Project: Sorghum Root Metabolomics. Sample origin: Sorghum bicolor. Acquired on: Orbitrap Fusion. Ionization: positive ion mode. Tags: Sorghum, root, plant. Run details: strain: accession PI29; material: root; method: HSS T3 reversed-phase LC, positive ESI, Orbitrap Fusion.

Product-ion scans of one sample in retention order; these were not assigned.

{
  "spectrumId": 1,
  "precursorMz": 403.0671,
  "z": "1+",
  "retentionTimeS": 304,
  "peaks": [[135.8612, 5], [195.0095, 11], [241.0138, 100], [307.6840, 5]]
}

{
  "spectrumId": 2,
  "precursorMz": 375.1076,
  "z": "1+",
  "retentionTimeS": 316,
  "peaks": [[86.0962, 12], [115.1251, 5], [211.0745, 7], [236.0461, 7], [239.0706, 9], [240.0784, 16], [251.0703, 14], [268.0727, 25], [271.0952, 7], [279.0653, 15], [283.0962, 54], [285.0756, 11], [299.0912, 100], [311.0915, 39], [329.1022, 28]]
}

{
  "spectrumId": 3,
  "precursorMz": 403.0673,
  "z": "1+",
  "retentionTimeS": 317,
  "peaks": [[241.0138, 100], [286.8070, 5], [389.9409, 4], [394.8546, 6], [403.0627, 8]]
}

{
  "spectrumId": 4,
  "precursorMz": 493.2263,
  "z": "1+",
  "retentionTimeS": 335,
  "peaks": [[188.0705, 13], [223.0526, 5], [347.1674, 8], [493.2258, 100]]
}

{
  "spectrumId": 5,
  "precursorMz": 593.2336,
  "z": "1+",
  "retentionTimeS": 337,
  "peaks": [[84.0093, 3], [146.0596, 7], [155.0705, 7], [188.0702, 100], [205.0973, 10], [227.0907, 15], [269.0808, 17], [474.8817, 4]]
}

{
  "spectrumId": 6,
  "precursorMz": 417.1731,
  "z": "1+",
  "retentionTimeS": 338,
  "peaks": [[191.1042, 14], [203.0522, 4], [237.1095, 100], [255.0654, 18], [255.1201, 9], [399.1629, 21], [417.1775, 3]]
}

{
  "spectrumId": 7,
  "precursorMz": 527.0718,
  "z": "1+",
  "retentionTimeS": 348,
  "peaks": [[123.0444, 7], [187.9757, 6], [188.0703, 17], [189.9645, 5], [271.9966, 7], [275.9925, 100], [276.9981, 11], [290.0073, 9], [311.9928, 8], [349.0242, 10], [359.8531, 5], [378.0232, 12], [395.0042, 6], [395.1544, 5], [513.7066, 5]]
}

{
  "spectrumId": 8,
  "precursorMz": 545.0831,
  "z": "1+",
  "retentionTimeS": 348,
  "peaks": [[123.0435, 19], [173.9610, 10], [185.9620, 11], [190.0129, 5], [190.0319, 11], [197.9600, 8], [199.9756, 7], [203.9713, 11], [209.9597, 8], [215.9711, 14], [233.9813, 22], [235.9756, 9], [239.9706, 9], [246.9926, 30], [256.9759, 5], [258.9918, 16], [265.0024, 6], [275.9922, 100], [277.0017, 8], [294.0036, 18], [436.3086, 6], [463.4961, 6]]
}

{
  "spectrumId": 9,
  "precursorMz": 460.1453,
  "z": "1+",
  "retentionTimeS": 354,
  "peaks": [[118.8446, 20], [201.1227, 23], [299.0912, 53], [329.1208, 100], [383.4532, 21], [414.3832, 21]]
}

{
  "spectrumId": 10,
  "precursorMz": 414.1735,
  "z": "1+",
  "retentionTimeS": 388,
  "peaks": [[189.8583, 4], [252.1219, 36], [312.3457, 4], [343.1365, 8], [414.1754, 100]]
}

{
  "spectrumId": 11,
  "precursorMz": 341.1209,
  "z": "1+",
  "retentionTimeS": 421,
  "peaks": [[133.0643, 6], [137.0590, 30], [147.0422, 6], [161.0587, 9], [168.9304, 7], [175.0750, 10], [179.0334, 100], [187.0747, 22], [219.0803, 9], [231.0804, 10], [263.1044, 7], [279.1008, 7], [291.1017, 16]]
}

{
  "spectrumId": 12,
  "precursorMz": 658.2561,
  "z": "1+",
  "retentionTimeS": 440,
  "peaks": [[127.0383, 5], [136.0614, 27], [202.1085, 25], [220.1192, 100], [352.1626, 4], [526.2148, 13]]
}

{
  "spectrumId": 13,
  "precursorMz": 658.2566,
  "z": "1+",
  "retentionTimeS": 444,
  "peaks": [[133.0318, 3], [136.0614, 20], [202.1083, 20], [220.1192, 100], [220.1439, 4], [526.2159, 16]]
}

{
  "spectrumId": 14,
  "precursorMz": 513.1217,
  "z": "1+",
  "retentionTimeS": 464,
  "peaks": [[191.1435, 10], [196.8550, 6], [209.1534, 11], [213.0725, 13], [357.1153, 100], [513.1226, 32]]
}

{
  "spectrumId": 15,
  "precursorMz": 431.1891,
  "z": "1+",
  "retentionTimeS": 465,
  "peaks": [[86.0963, 6], [201.1229, 4], [251.1252, 5], [269.0804, 100], [269.1328, 6], [431.1891, 59]]
}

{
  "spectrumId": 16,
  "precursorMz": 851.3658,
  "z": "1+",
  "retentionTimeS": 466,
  "peaks": [[173.1325, 5], [191.1431, 5], [203.0524, 100], [393.1895, 35], [437.1794, 39]]
}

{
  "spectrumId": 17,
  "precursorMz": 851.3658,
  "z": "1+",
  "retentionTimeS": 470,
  "peaks": [[173.1324, 6], [191.1429, 6], [203.0523, 100], [393.1877, 36], [437.1777, 43]]
}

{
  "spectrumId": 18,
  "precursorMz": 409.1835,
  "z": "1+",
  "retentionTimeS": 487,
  "peaks": [[101.0049, 4], [209.9195, 5], [316.2638, 5], [409.1835, 100]]
}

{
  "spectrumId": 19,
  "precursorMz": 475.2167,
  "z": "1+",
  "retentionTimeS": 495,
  "peaks": [[141.0170, 4], [161.1330, 7], [165.0914, 5], [171.1145, 5], [189.1270, 18], [207.1375, 25], [276.9144, 5], [329.1570, 22], [475.2149, 100]]
}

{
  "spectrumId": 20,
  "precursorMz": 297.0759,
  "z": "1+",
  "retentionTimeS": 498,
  "peaks": [[104.0524, 36], [120.0803, 28], [166.0865, 7], [226.0616, 13], [248.0774, 5], [254.0571, 55], [282.0217, 4], [282.0522, 100], [297.0759, 60]]
}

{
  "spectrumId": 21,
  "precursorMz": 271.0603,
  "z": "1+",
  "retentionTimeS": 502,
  "peaks": [[102.8517, 2], [122.0201, 2], [241.2501, 3], [249.0178, 3], [250.9246, 2], [271.0600, 100]]
}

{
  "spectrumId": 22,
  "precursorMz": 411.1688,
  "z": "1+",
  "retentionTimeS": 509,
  "peaks": [[86.0958, 5], [124.9990, 8], [184.0729, 100], [297.0750, 15], [347.7959, 6]]
}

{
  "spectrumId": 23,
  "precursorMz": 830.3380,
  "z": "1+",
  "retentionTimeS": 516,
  "peaks": [[81.0394, 4], [84.0531, 4], [191.1438, 5], [215.9722, 8], [223.0052, 17], [238.0664, 8], [247.9975, 27], [250.0648, 28], [262.0672, 5], [264.0458, 5], [267.0672, 30], [268.0754, 71], [280.0750, 13], [282.0548, 5], [284.0708, 8], [286.0858, 11], [292.0759, 20], [295.0619, 5], [297.0794, 5], [298.0856, 13], [304.0765, 6], [306.0545, 8], [310.0865, 14], [322.0855, 30], [334.0859, 36], [335.0926, 7], [340.0965, 16], [346.0861, 100], [353.1044, 11], [364.0952, 7], [366.1118, 4], [376.0962, 13], [394.1083, 12], [412.1165, 10], [424.1212, 5], [787.0518, 4]]
}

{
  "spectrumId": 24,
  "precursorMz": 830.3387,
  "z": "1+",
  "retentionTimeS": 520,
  "peaks": [[168.9579, 10], [210.0334, 22], [215.9712, 27], [228.0434, 16], [247.9977, 53], [250.0648, 41], [262.0650, 14], [264.0794, 19], [267.0675, 18], [268.0754, 97], [278.0595, 18], [280.0755, 29], [282.0558, 10], [282.0913, 13], [286.0855, 12], [292.0753, 39], [296.0698, 16], [298.0859, 46], [304.0762, 15], [306.0548, 18], [309.0787, 11], [310.0867, 29], [322.0861, 100], [334.0857, 13], [335.0946, 19], [336.1021, 13], [339.0522, 13], [340.0971, 48], [346.0860, 43], [348.1004, 13], [353.1040, 30], [364.0967, 18], [376.0969, 31], [394.1066, 25], [412.1183, 30], [424.1177, 16]]
}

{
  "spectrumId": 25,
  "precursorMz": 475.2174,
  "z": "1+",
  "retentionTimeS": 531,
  "peaks": [[109.0644, 7], [161.1324, 5], [181.1223, 4], [189.1269, 11], [207.1376, 37], [313.1070, 100]]
}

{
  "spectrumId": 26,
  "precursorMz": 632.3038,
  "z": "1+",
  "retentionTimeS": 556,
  "peaks": [[87.0550, 5], [90.0547, 4], [224.7962, 3], [231.1128, 26], [259.1080, 29], [328.1288, 15], [345.1556, 5], [373.1508, 100], [444.1891, 16], [492.0187, 4]]
}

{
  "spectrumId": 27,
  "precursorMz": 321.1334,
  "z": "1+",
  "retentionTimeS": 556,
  "peaks": [[91.0542, 10], [92.9452, 3], [93.0486, 4], [104.0588, 4], [117.0699, 4], [175.0760, 15], [187.1119, 8], [215.1075, 100], [216.0790, 13], [217.0867, 5], [219.1029, 4], [229.0871, 4], [229.1238, 4], [257.1183, 13], [261.1113, 8], [275.1293, 8]]
}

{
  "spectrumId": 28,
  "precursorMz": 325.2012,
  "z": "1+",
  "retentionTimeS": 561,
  "peaks": [[82.0647, 16], [128.0702, 100]]
}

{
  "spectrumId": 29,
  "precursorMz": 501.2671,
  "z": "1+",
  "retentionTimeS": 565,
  "peaks": [[170.1658, 3], [277.0854, 5], [321.0745, 15], [339.0860, 46], [339.2136, 5], [438.2621, 3], [483.2559, 19], [501.2668, 100]]
}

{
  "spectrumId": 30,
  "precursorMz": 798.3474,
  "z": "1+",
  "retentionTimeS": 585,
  "peaks": [[223.0050, 20], [228.9016, 4], [248.0514, 4], [249.0571, 20], [252.0791, 6], [256.0742, 4], [264.0806, 100], [266.0966, 4], [281.0833, 59], [282.0912, 59], [296.0701, 6], [300.1020, 31], [306.0914, 9], [324.1018, 51], [337.1094, 32], [348.1015, 8], [350.1193, 11], [360.1016, 39], [378.1135, 8], [427.1458, 5], [546.3740, 5]]
}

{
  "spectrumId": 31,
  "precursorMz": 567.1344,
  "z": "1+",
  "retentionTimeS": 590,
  "peaks": [[113.8500, 4], [127.0388, 4], [153.0177, 100], [153.0542, 20], [167.0710, 4], [179.0698, 6], [195.0294, 4], [195.0635, 4], [200.0598, 4], [301.0702, 32], [469.4739, 3], [524.8082, 4]]
}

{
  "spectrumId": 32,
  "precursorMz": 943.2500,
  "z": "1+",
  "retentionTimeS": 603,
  "peaks": [[111.1140, 5], [111.1393, 6], [153.0177, 100], [177.0175, 7], [179.0333, 8], [191.0333, 17], [195.0274, 12], [219.0288, 20], [249.0407, 6], [256.7101, 5], [261.0392, 11], [279.0495, 9], [297.0594, 5], [315.0862, 6], [341.1026, 21], [493.1047, 8], [517.1129, 7], [601.1342, 31], [640.1407, 6]]
}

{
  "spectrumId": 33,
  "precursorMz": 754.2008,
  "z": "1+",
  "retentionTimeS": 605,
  "peaks": [[153.0174, 3], [180.0281, 5], [222.0584, 7], [248.0361, 3], [315.0331, 4], [316.0040, 8], [331.0270, 100], [333.0431, 12], [357.0425, 23], [359.0593, 5], [374.0679, 4], [375.0536, 15], [420.0750, 33]]
}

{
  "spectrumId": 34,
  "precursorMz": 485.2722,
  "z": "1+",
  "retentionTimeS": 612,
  "peaks": [[148.4980, 3], [148.5197, 5], [173.5132, 5], [305.1734, 12], [467.2624, 23], [485.2728, 100]]
}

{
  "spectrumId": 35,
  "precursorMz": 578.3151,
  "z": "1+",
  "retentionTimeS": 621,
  "peaks": [[133.0030, 3], [147.0436, 3], [357.0143, 3], [516.3140, 6], [542.2940, 14], [560.3035, 17], [578.3145, 100]]
}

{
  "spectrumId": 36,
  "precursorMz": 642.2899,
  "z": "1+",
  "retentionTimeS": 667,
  "peaks": [[97.0281, 15], [97.1443, 6], [111.4762, 5], [117.6511, 6], [136.0612, 100], [173.5085, 57], [191.6547, 7], [407.2465, 6]]
}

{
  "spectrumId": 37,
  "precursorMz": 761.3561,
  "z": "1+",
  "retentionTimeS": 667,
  "peaks": [[152.0139, 4], [152.0292, 3], [278.1232, 4], [285.0939, 13], [287.0739, 8], [345.0796, 30], [347.0945, 100], [599.3032, 41], [643.7633, 4]]
}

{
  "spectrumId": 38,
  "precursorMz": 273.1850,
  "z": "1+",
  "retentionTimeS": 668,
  "peaks": [[95.0850, 4], [176.1431, 100], [184.9718, 3], [202.1602, 4], [204.1745, 12], [256.2128, 3]]
}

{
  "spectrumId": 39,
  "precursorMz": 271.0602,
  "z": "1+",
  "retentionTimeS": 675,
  "peaks": [[97.9368, 3], [107.0852, 4], [121.0286, 4], [159.1176, 4], [198.1035, 11], [213.1269, 24], [214.1348, 4], [231.0653, 3], [271.0598, 100]]
}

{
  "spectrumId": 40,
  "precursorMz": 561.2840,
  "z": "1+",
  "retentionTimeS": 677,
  "peaks": [[139.1110, 53], [148.0461, 35], [164.8316, 36], [334.1282, 33], [424.2979, 42], [526.2957, 80], [544.3068, 100]]
}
